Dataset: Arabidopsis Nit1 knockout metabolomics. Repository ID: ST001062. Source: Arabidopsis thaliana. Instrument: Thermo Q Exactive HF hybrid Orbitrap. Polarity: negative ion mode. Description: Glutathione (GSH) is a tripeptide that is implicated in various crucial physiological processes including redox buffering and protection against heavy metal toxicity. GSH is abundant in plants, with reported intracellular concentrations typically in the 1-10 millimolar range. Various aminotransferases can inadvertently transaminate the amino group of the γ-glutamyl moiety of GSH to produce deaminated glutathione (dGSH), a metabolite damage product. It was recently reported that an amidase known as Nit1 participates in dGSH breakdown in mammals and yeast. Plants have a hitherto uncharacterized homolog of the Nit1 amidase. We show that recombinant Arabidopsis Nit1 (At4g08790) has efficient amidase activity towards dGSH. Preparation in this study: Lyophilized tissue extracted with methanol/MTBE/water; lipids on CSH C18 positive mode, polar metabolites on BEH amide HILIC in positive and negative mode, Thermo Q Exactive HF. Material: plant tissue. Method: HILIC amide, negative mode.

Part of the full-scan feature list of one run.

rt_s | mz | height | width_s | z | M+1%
86 | 142.998 | 2.0e6 | 2 | 1 | 8
86 | 231.015 | 1.7e6 | 3 | 1 | 10
86 | 98.024 | 1.1e6 | 2 | - | -
86 | 203.019 | 8.2e5 | 3 | 1 | 8
86 | 383.074 | 6.5e5 | 3 | 1 | 16
86 | 165.022 | 4.5e5 | 3 | - | -
86 | 352.086 | 4.2e5 | 3 | 1 | 17
86 | 356.055 | 3.9e5 | 4 | 1 | 17
86 | 366.083 | 3.6e5 | 4 | - | -
86 | 404.039 | 2.4e5 | 4 | - | -
87 | 266.992 | 2.3e5 | 3 | - | -
87 | 61.987 | 3.0e6 | 3 | - | -
87 | 98.024 | 6.8e5 | 2 | - | -
88 | 142.998 | 3.0e6 | 3 | 1 | 5
88 | 173.008 | 2.6e6 | 4 | 1 | 7
88 | 99.008 | 6.9e5 | 5 | 1 | 5
88 | 112.987 | 5.3e5 | 4 | - | -
88 | 277.123 | 5.0e5 | 3 | 1 | 12
88 | 101.933 | 4.1e5 | 2 | - | -
88 | 279.011 | 2.9e5 | 3 | 1 | 10
88 | 205.061 | 3.3e6 | 3 | 1 | 12
88 | 239.031 | 1.1e6 | 3 | 1 | 10
88 | 144.922 | 1.1e6 | 5 | - | -
88 | 116.927 | 8.8e5 | 13 | - | -
88 | 216.015 | 4.7e5 | 6 | 1 | 8
88 | 132.867 | 4.6e5 | 8 | - | -
88 | 251.992 | 4.5e5 | 3 | 1 | 8
88 | 219.077 | 3.8e5 | 3 | 1 | 16
88 | 302.027 | 3.1e5 | 3 | - | -
88 | 313.100 | 2.8e5 | 3 | - | -
88 | 361.085 | 2.7e5 | 3 | - | -
88 | 340.119 | 2.4e5 | 3 | 1 | 11
88 | 173.925 | 2.2e5 | 11 | - | -
89 | 398.092 | 5.8e5 | 4 | 1 | 18
89 | 257.819 | 3.5e5 | 13 | - | -
89 | 255.822 | 3.5e5 | 13 | - | -
89 | 434.069 | 2.3e5 | 4 | 1 | 20
89 | 115.920 | 9.0e5 | 6 | - | -
89 | 101.933 | 4.4e5 | 2 | 1 | 7
89 | 162.838 | 4.2e5 | 11 | - | -
